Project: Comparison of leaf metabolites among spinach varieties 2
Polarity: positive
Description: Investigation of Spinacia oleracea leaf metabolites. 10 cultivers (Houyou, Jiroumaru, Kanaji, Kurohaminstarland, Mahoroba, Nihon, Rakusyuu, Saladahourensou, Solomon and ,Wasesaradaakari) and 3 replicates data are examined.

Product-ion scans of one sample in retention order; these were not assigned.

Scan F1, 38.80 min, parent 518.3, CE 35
184.1/1.00;
500.5/0.54

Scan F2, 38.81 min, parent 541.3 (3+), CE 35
456.3/0.01;
482.3/0.01;
491.5/0.14;
498.0/0.04;
509.9/0.06;
525.8/0.06;
583.3/0.02;
680.2/0.04;
736.8/1.00;
737.4/0.09;
1222.7/0.01

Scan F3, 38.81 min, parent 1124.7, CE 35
864.5/0.02;
899.7/0.01;
912.6/0.01;
949.4/0.01;
967.6/0.01;
994.7/0.02;
995.6/0.07;
1037.7/0.01;
1038.6/0.03;
1062.8/0.01;
1065.7/0.36;
1066.7/1.00;
1067.7/0.03;
1095.8/0.01;
1096.8/0.03;
1105.8/0.07;
1106.7/0.26

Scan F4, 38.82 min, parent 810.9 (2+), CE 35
308.2/0.06;
456.1/0.03;
609.3/0.03;
666.0/0.25;
671.2/0.03;
679.9/0.62;
680.6/0.29;
722.7/0.27;
723.6/0.03;
727.7/0.08;
736.3/0.99;
737.0/1.00;
738.0/0.03;
780.4/0.04;
788.2/0.34;
789.2/0.03;
792.8/0.05;
793.7/0.11;
801.7/0.08;
994.5/0.09;
1065.7/0.17;
1066.6/0.06;
1164.5/0.28;
1165.6/0.17;
1166.6/0.03;
1221.6/0.11;
1222.6/0.06;
1359.8/0.03

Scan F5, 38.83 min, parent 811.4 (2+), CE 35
308.2/0.02;
539.3/0.02;
658.2/0.02;
666.3/0.13;
667.2/0.04;
680.2/0.47;
680.9/0.21;
722.8/0.11;
723.7/0.04;
728.1/0.06;
736.5/0.41;
737.2/1.00;
788.3/0.15;
789.0/0.07;
793.3/0.05;
794.2/0.07;
801.9/0.06;
802.6/0.03;
994.4/0.03;
995.5/0.04;
1065.5/0.04;
1066.4/0.06;
1164.6/0.11;
1165.6/0.15;
1166.6/0.05;
1221.6/0.04;
1222.6/0.09;
1223.6/0.02

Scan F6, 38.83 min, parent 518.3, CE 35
184.2/1.00;
500.4/0.52

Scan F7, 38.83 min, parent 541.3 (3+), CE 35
474.7/0.01;
482.2/0.02;
491.5/0.12;
498.1/0.05;
509.7/0.09;
510.5/0.01;
525.8/0.05;
582.8/0.01;
626.3/0.01;
680.2/0.04;
736.8/1.00;
1222.8/0.01

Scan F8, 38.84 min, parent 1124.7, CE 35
863.5/0.02;
864.5/0.02;
898.6/0.01;
899.6/0.02;
948.6/0.01;
949.6/0.01;
994.6/0.05;
995.7/0.07;
1037.6/0.03;
1038.6/0.04;
1061.7/0.01;
1062.7/0.01;
1065.6/0.78;
1066.6/1.00;
1067.6/0.01;
1095.6/0.03;
1096.7/0.04;
1105.7/0.16;
1106.7/0.23

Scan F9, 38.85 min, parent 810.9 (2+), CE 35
308.3/0.02;
421.2/0.02;
626.3/0.02;
666.0/0.11;
671.1/0.02;
672.0/0.02;
679.8/0.25;
680.4/0.21;
722.4/0.08;
723.1/0.07;
727.7/0.05;
728.6/0.02;
736.6/1.00;
737.4/0.09;
788.2/0.23;
789.1/0.05;
793.2/0.10;
794.0/0.02;
801.8/0.03;
802.6/0.02;
994.4/0.03;
1065.5/0.06;
1066.5/0.05;
1164.5/0.11;
1165.6/0.09;
1166.5/0.02;
1221.5/0.06;
1222.6/0.05

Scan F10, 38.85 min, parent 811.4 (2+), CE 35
308.2/0.02;
439.2/0.02;
456.3/0.02;
665.8/0.05;
666.5/0.09;
671.3/0.02;
680.1/0.47;
681.0/0.13;
723.1/0.11;
728.1/0.05;
736.7/1.00;
737.5/0.18;
738.1/0.04;
788.2/0.16;
789.0/0.06;
793.1/0.05;
793.8/0.04;
801.9/0.04;
994.5/0.02;
995.5/0.03;
1065.5/0.04;
1066.6/0.05;
1164.5/0.11;
1165.5/0.17;
1166.4/0.05;
1221.7/0.05;
1222.6/0.05;
1223.7/0.02

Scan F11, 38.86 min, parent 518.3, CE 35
184.1/1.00;
500.3/0.55

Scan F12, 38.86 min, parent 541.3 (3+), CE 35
482.2/0.02;
491.6/0.14;
497.8/0.02;
498.5/0.02;
510.0/0.08;
525.3/0.01;
526.0/0.04;
583.2/0.01;
680.3/0.04;
736.9/1.00;
738.3/0.01;
1222.6/0.01

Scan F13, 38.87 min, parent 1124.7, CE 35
863.5/0.03;
864.5/0.02;
898.7/0.02;
899.8/0.01;
948.6/0.01;
949.6/0.01;
994.7/0.07;
995.7/0.07;
1037.7/0.03;
1038.7/0.04;
1061.8/0.01;
1062.8/0.01;
1065.7/1.00;
1066.6/0.94;
1067.6/0.01;
1095.7/0.04;
1096.6/0.04;
1105.7/0.22;
1106.7/0.24

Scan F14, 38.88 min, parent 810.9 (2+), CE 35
308.3/0.05;
439.3/0.05;
538.3/0.04;
555.3/0.02;
665.9/0.13;
666.5/0.11;
680.1/0.81;
682.5/0.02;
722.7/0.21;
727.7/0.07;
728.5/0.02;
736.3/1.00;
737.0/0.82;
780.0/0.02;
780.7/0.03;
788.2/0.31;
793.1/0.15;
794.0/0.05;
801.6/0.05;
994.4/0.06;
995.5/0.03;
1065.6/0.12;
1066.5/0.07;
1164.5/0.34;
1165.6/0.19;
1166.6/0.05;
1221.5/0.15;
1222.5/0.07

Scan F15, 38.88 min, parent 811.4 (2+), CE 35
308.2/0.03;
456.4/0.02;
538.2/0.03;
666.1/0.12;
667.0/0.03;
680.2/0.54;
681.0/0.13;
722.4/0.06;
723.2/0.10;
728.1/0.04;
736.6/1.00;
737.5/0.22;
788.2/0.21;
789.0/0.05;
792.7/0.02;
793.6/0.08;
794.5/0.03;
801.7/0.07;
994.4/0.04;
995.6/0.03;
1065.5/0.06;
1066.5/0.06;
1164.5/0.14;
1165.6/0.13;
1166.6/0.05;
1221.6/0.05;
1222.6/0.05;
1223.6/0.02

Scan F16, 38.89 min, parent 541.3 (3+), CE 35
405.2/0.02;
456.3/0.02;
482.4/0.02;
491.5/0.14;
498.0/0.04;
509.8/0.09;
525.9/0.07;
529.4/0.01;
582.7/0.01;
583.5/0.01;
626.4/0.02;
680.0/0.03;
736.7/1.00;
737.5/0.06;
808.3/0.01;
809.4/0.01

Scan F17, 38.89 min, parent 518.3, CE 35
184.1/1.00;
500.3/0.58

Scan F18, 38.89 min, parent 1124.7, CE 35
863.5/0.01;
864.5/0.02;
899.6/0.01;
967.3/0.01;
994.6/0.04;
995.6/0.08;
1037.6/0.01;
1038.7/0.04;
1062.9/0.01;
1065.7/0.50;
1066.6/1.00;
1067.8/0.02;
1095.6/0.01;
1096.7/0.04;
1105.6/0.08;
1106.7/0.30

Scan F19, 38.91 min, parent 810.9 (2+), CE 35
308.2/0.03;
421.3/0.01;
439.2/0.01;
456.2/0.04;
538.3/0.01;
666.1/0.12;
680.1/0.40;
681.0/0.03;
681.9/0.01;
722.6/0.11;
723.6/0.02;
727.8/0.05;
736.7/1.00;
788.1/0.15;
789.0/0.02;
793.2/0.07;
794.0/0.02;
801.8/0.05;
994.5/0.03;
995.5/0.01;
1065.5/0.05;
1066.5/0.03;
1067.7/0.01;
1164.6/0.15;
1165.5/0.08;
1166.5/0.01;
1221.5/0.05;
1222.6/0.04

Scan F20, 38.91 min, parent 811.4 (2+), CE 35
308.2/0.04;
439.2/0.04;
456.3/0.03;
555.4/0.03;
666.3/0.18;
680.1/0.63;
681.0/0.10;
722.4/0.07;
723.1/0.13;
727.7/0.05;
736.4/0.57;
737.1/1.00;
780.3/0.03;
788.3/0.23;
789.0/0.05;
793.2/0.09;
794.2/0.08;
801.8/0.07;
994.5/0.06;
995.6/0.03;
1065.5/0.10;
1066.5/0.06;
1164.5/0.18;
1165.5/0.15;
1166.6/0.06;
1221.6/0.08;
1222.6/0.07;
1223.6/0.03

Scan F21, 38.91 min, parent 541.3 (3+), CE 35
482.1/0.01;
491.6/0.13;
498.2/0.04;
509.9/0.08;
525.8/0.04;
529.4/0.01;
583.4/0.01;
680.1/0.03;
736.8/1.00

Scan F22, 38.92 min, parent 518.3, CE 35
184.1/1.00;
500.4/0.54

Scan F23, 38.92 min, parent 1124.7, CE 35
863.5/0.02;
864.6/0.02;
881.6/0.01;
898.6/0.01;
899.7/0.01;
948.7/0.01;
994.7/0.08;
995.7/0.06;
1037.7/0.04;
1038.7/0.04;
1061.8/0.02;
1062.8/0.01;
1065.7/1.00;
1066.7/0.91;
1067.7/0.01;
1095.7/0.04;
1096.7/0.03;
1105.8/0.22;
1106.7/0.22

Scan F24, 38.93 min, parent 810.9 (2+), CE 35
308.2/0.03;
421.3/0.02;
456.3/0.02;
538.3/0.02;
666.1/0.13;
679.9/0.35;
680.6/0.27;
722.3/0.05;
723.2/0.08;
727.8/0.06;
736.6/1.00;
737.5/0.12;
780.5/0.01;
788.1/0.19;
789.0/0.03;
793.3/0.06;
794.1/0.02;
801.7/0.03;
994.5/0.04;
995.4/0.02;
1065.5/0.08;
1066.6/0.04;
1136.6/0.03;
1164.6/0.16;
1165.5/0.10;
1221.6/0.06;
1222.5/0.04;
1223.7/0.02

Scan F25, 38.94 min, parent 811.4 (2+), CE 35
308.3/0.04;
538.3/0.03;
666.1/0.17;
666.9/0.06;
679.8/0.22;
680.4/0.40;
681.1/0.13;
722.7/0.19;
723.6/0.04;
727.8/0.06;
728.5/0.03;
736.4/0.71;
737.1/1.00;
780.3/0.03;
788.2/0.27;
789.0/0.07;
793.2/0.09;
794.1/0.06;
801.8/0.10;
994.4/0.04;
995.5/0.04;
1065.5/0.10;
1066.5/0.07;
1164.5/0.22;
1165.6/0.17;
1166.6/0.04;
1221.6/0.10;
1222.8/0.09

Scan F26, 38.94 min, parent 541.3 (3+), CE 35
453.8/0.01;
456.3/0.02;
482.3/0.02;
484.0/0.01;
491.5/0.16;
498.0/0.05;
504.1/0.01;
509.9/0.12;
525.1/0.01;
525.9/0.06;
529.4/0.01;
583.0/0.03;
626.4/0.01;
627.3/0.01;
680.3/0.05;
736.8/1.00;
737.4/0.11;
808.5/0.01

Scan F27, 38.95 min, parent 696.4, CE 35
211.4/0.12;
263.0/0.36;
282.5/0.37;
299.2/0.12;
333.0/0.24;
351.7/0.41;
355.3/0.40;
362.0/0.31;
370.5/0.26;
413.1/0.17;
436.8/0.61;
470.2/0.87;
476.8/0.31;
481.3/0.75;
516.9/1.00;
520.4/0.18;
530.1/0.12;
564.2/0.22;
576.5/0.52;
598.4/0.34;
606.1/0.18;
608.9/0.40;
661.3/0.12;
678.4/0.34;
679.6/0.43

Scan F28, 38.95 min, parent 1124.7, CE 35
863.5/0.02;
864.5/0.02;
898.6/0.01;
994.5/0.04;
995.6/0.07;
1037.7/0.01;
1038.7/0.03;
1061.8/0.01;
1062.8/0.01;
1065.7/0.50;
1066.6/1.00;
1067.6/0.02;
1095.7/0.01;
1096.7/0.04;
1105.7/0.11;
1106.7/0.27

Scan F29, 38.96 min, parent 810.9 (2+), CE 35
308.3/0.04;
456.3/0.03;
538.3/0.04;
666.1/0.25;
667.0/0.03;
671.6/0.03;
679.9/0.56;
680.5/0.46;
722.5/0.13;
723.2/0.12;
728.0/0.14;
736.3/1.00;
737.0/0.92;
780.6/0.03;
788.1/0.38;
789.0/0.03;
793.3/0.16;
794.0/0.07;
801.7/0.07;
994.5/0.06;
1065.5/0.12;
1066.6/0.07;
1164.5/0.25;
1165.6/0.20;
1166.6/0.04;
1221.6/0.13;
1222.6/0.07;
1358.6/0.03

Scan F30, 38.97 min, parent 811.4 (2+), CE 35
308.3/0.03;
456.2/0.02;
538.4/0.02;
665.8/0.05;
666.6/0.12;
680.2/0.49;
681.0/0.14;
722.8/0.09;
723.6/0.03;
728.0/0.06;
736.7/1.00;
737.6/0.23;
788.3/0.17;
789.1/0.07;
793.3/0.03;
794.0/0.07;
801.8/0.06;
994.5/0.03;
995.5/0.03;
1065.5/0.06;
1066.5/0.05;
1067.6/0.02;
1164.5/0.12;
1165.5/0.16;
1166.5/0.05;
1221.5/0.05;
1222.6/0.08;
1223.6/0.03

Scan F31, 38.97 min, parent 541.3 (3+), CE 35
456.2/0.01;
482.2/0.02;
491.6/0.09;
497.9/0.03;
509.9/0.06;
526.0/0.04;
583.0/0.03;
626.3/0.01;
680.3/0.06;
736.9/1.00

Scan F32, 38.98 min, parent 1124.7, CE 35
863.4/0.01;
864.6/0.03;
898.6/0.01;
899.7/0.02;
948.8/0.01;
994.6/0.04;
995.6/0.07;
1037.5/0.02;
1038.6/0.03;
1062.8/0.02;
1065.7/0.47;
1066.6/1.00;
1067.6/0.02;
1096.7/0.05;
1105.7/0.07;
1106.7/0.29

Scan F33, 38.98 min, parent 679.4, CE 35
269.1/0.08;
283.4/0.48;
307.6/0.08;
327.4/0.09;
368.4/0.26;
467.3/0.12;
499.7/0.11;
507.1/0.21;
533.4/0.32;
537.7/0.08;
545.7/0.10;
562.9/0.19;
581.7/0.23;
603.1/0.21;
635.5/0.32;
637.5/0.06;
645.3/0.15;
648.3/0.12;
661.1/0.17;
662.2/0.44;
666.0/1.00

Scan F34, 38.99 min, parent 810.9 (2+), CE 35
308.2/0.04;
439.3/0.03;
538.2/0.03;
555.4/0.04;
626.3/0.03;
666.1/0.20;
679.9/0.54;
680.5/0.44;
688.3/0.03;
722.5/0.12;
723.1/0.09;
727.9/0.08;
736.3/1.00;
737.0/0.83;
788.1/0.42;
788.9/0.06;
792.8/0.10;
793.6/0.13;
801.8/0.06;
994.4/0.08;
1065.5/0.15;
1066.4/0.06;
1136.6/0.03;
1164.6/0.25;
1165.6/0.16;
1166.5/0.04;
1221.7/0.12;
1222.7/0.07

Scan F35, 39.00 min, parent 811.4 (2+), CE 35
308.2/0.03;
439.4/0.02;
456.3/0.02;
666.2/0.12;
667.0/0.04;
679.9/0.22;
680.5/0.37;
722.8/0.12;
723.6/0.02;
727.7/0.05;
728.7/0.03;
736.7/1.00;
737.5/0.20;
787.9/0.08;
788.6/0.16;
793.3/0.05;
794.1/0.05;
801.9/0.06;
994.6/0.04;
995.6/0.02;
1065.5/0.05;
1066.6/0.06;
1164.6/0.14;
1165.6/0.14;
1166.6/0.04;
1221.6/0.07;
1222.6/0.07;
1223.6/0.02

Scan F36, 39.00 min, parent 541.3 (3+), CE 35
482.3/0.02;
489.6/0.01;
491.6/0.13;
498.1/0.04;
509.9/0.10;
525.0/0.01;
525.9/0.05;
583.1/0.02;
626.3/0.02;
680.3/0.05;
736.9/1.00;
1222.8/0.01

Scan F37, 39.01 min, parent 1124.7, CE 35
863.5/0.03;
864.6/0.02;
898.5/0.02;
899.8/0.02;
948.8/0.01;
949.7/0.01;
994.6/0.07;
995.7/0.08;
1037.7/0.03;
1038.6/0.05;
1061.7/0.02;
1062.6/0.02;
1065.7/0.95;
1066.7/1.00;
1067.6/0.01;
1095.7/0.04;
1096.7/0.04;
1105.7/0.22;
1106.7/0.27

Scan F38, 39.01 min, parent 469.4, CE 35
154.2/0.09;
172.1/0.16;
185.0/0.15;
187.3/0.13;
219.2/0.17;
221.3/0.10;
231.0/0.09;
237.4/0.14;
242.6/0.28;
245.1/0.11;
253.4/0.10;
307.3/0.18;
314.4/0.32;
329.3/0.13;
337.1/0.52;
347.7/0.21;
350.2/0.31;
379.2/0.17;
381.7/0.22;
390.4/0.10;
395.3/0.30;
398.3/0.20;
405.3/0.12;
424.1/0.16;
449.5/0.12;
451.3/1.00;
455.3/0.69;
467.6/0.16

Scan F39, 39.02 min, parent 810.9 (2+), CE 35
308.2/0.03;
439.2/0.04;
456.2/0.04;
538.3/0.03;
626.4/0.03;
665.9/0.12;
666.6/0.10;
679.9/0.54;
680.6/0.42;
722.6/0.20;
727.5/0.04;
728.1/0.05;
736.4/1.00;
737.1/0.82;
788.1/0.27;
789.0/0.07;
792.8/0.04;
793.4/0.14;
794.4/0.03;
801.8/0.06;
994.4/0.09;
1065.5/0.13;
1066.5/0.07;
1164.6/0.26;
1165.7/0.12;
1166.6/0.05;
1221.6/0.10;
1222.6/0.05

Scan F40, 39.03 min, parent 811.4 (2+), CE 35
308.2/0.03;
439.1/0.03;
456.3/0.02;
538.2/0.02;
666.2/0.13;
667.0/0.04;
680.3/0.44;
681.1/0.10;
722.8/0.12;
723.4/0.04;
727.7/0.03;
728.5/0.04;
736.7/1.00;
737.6/0.29;
788.5/0.22;
793.1/0.04;
794.1/0.07;
802.0/0.07;
994.6/0.03;
995.5/0.03;
1065.5/0.06;
1066.4/0.05;
1164.6/0.11;
1165.6/0.15;
1166.5/0.05;
1221.6/0.04;
1222.6/0.08;
1223.6/0.02

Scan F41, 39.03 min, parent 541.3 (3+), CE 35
456.3/0.01;
475.0/0.01;
482.2/0.01;
491.5/0.12;
498.0/0.03;
510.0/0.09;
525.9/0.05;
583.2/0.03;
680.2/0.05;
736.8/1.00

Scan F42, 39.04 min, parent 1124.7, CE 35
863.6/0.01;
864.5/0.02;
898.5/0.01;
899.6/0.01;
949.7/0.01;
994.6/0.06;
995.6/0.07;
1037.6/0.02;
1038.7/0.04;
1061.7/0.01;
1062.8/0.01;
1065.6/0.58;
1066.6/1.00;
1067.6/0.02;
1095.7/0.02;
1096.8/0.03;
1105.7/0.13;
1106.7/0.24

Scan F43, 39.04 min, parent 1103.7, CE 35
339.2/0.08;
340.2/0.06;
485.3/0.09;
486.5/0.21;
487.5/0.17;
505.4/0.08;
536.5/0.04;
537.4/0.04;
600.5/0.04;
608.3/0.10;
609.4/0.06;
632.8/0.05;
647.2/0.16;
648.3/0.23;
649.3/0.22;
665.5/0.39;
666.3/0.91;
667.4/1.00;
713.5/0.04;
746.4/0.07;
893.4/0.12;
894.5/0.05;
972.5/0.10;
990.4/0.06;
1044.2/0.06;
1045.5/0.39;
1084.8/0.12;
1085.7/0.39

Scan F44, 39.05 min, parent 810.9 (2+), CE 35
308.2/0.03;
456.4/0.02;
626.4/0.01;
665.9/0.08;
666.6/0.05;
680.1/0.47;
681.0/0.03;
722.7/0.12;
727.7/0.06;
736.6/1.00;
737.5/0.07;
780.3/0.02;
787.9/0.08;
788.5/0.10;
793.3/0.08;
793.9/0.02;
801.9/0.04;
994.6/0.04;
995.6/0.02;
1065.5/0.07;
1066.6/0.03;
1136.5/0.01;
1164.5/0.15;
1165.6/0.07;
1166.6/0.02;
1221.6/0.06;
1222.6/0.05;
1358.7/0.01

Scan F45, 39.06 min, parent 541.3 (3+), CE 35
454.1/0.01;
482.3/0.01;
483.8/0.01;
491.6/0.11;
498.2/0.05;
509.9/0.10;
525.9/0.04;
583.0/0.02;
626.4/0.02;
680.3/0.05;
736.8/1.00

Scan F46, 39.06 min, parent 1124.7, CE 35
863.4/0.02;
864.5/0.02;
898.7/0.01;
899.6/0.01;
949.8/0.02;
994.7/0.04;
995.7/0.07;
1037.8/0.02;
1038.7/0.04;
1062.8/0.01;
1065.6/0.52;
1066.6/1.00;
1067.6/0.02;
1095.8/0.02;
1096.8/0.03;
1105.7/0.12;
1106.7/0.27

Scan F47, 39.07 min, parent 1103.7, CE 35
339.1/0.09;
485.4/0.24;
486.4/0.36;
487.4/0.13;
488.3/0.07;
515.2/0.04;
600.4/0.05;
608.4/0.08;
609.3/0.06;
647.3/0.14;
648.3/0.27;
649.4/0.29;
665.5/0.49;
666.4/0.78;
667.3/1.00;
732.4/0.04;
747.3/0.07;
834.3/0.05;
876.4/0.04;
893.5/0.19;
894.5/0.15;
942.6/0.04;
971.8/0.04;
972.6/0.09;
990.4/0.08;
1045.4/0.40;
1075.5/0.04;
1085.7/0.58

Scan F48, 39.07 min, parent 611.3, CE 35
175.2/0.03;
195.1/0.14;
196.2/0.08;
224.3/0.03;
236.1/0.07;
237.3/0.06;
337.3/0.03;
365.4/0.06;
366.3/0.12;
367.3/0.05;
368.2/0.06;
369.3/0.10;
397.3/0.42;
398.3/1.00;
399.3/0.24;
414.4/0.03;
435.4/0.03;
436.2/0.08;
437.2/0.14;
438.3/0.04;
448.3/0.36;
449.3/0.99;
450.3/0.33;
561.4/0.03;
578.3/0.28;
579.5/0.12;
592.3/0.05;
593.3/0.05

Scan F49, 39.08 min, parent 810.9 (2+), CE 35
308.1/0.04;
456.1/0.03;
538.3/0.03;
666.1/0.18;
666.9/0.03;
679.8/0.55;
680.5/0.40;
722.6/0.24;
723.5/0.04;
727.7/0.11;
736.4/1.00;
737.1/0.83;
788.1/0.27;
788.9/0.03;
792.8/0.03;
793.5/0.08;
794.2/0.04;
801.6/0.10;
994.4/0.07;
1065.4/0.12;
1066.6/0.04;
1164.5/0.25;
1165.6/0.13;
1166.7/0.03;
1221.5/0.10;
1222.5/0.06;
1223.6/0.03;
1358.7/0.03

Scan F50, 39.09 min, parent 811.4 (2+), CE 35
308.3/0.03;
555.4/0.01;
626.5/0.01;
666.6/0.12;
680.3/0.44;
681.0/0.10;
682.0/0.02;
722.7/0.10;
723.5/0.04;
728.0/0.04;
729.0/0.02;
736.9/1.00;
737.9/0.06;
788.5/0.15;
793.9/0.11;
801.9/0.03;
802.8/0.02;
994.5/0.02;
995.4/0.02;
1065.6/0.04;
1066.5/0.05;
1067.5/0.03;
1164.5/0.09;
1165.5/0.12;
1166.7/0.05;
1221.6/0.02;
1222.6/0.06;
1223.6/0.02

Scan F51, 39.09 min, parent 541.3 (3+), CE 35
396.1/0.01;
405.0/0.01;
456.2/0.01;
475.2/0.01;
491.5/0.14;
498.0/0.03;
509.8/0.10;
525.8/0.05;
583.3/0.01;
626.3/0.01;
680.2/0.07;
736.8/1.00;
737.5/0.09
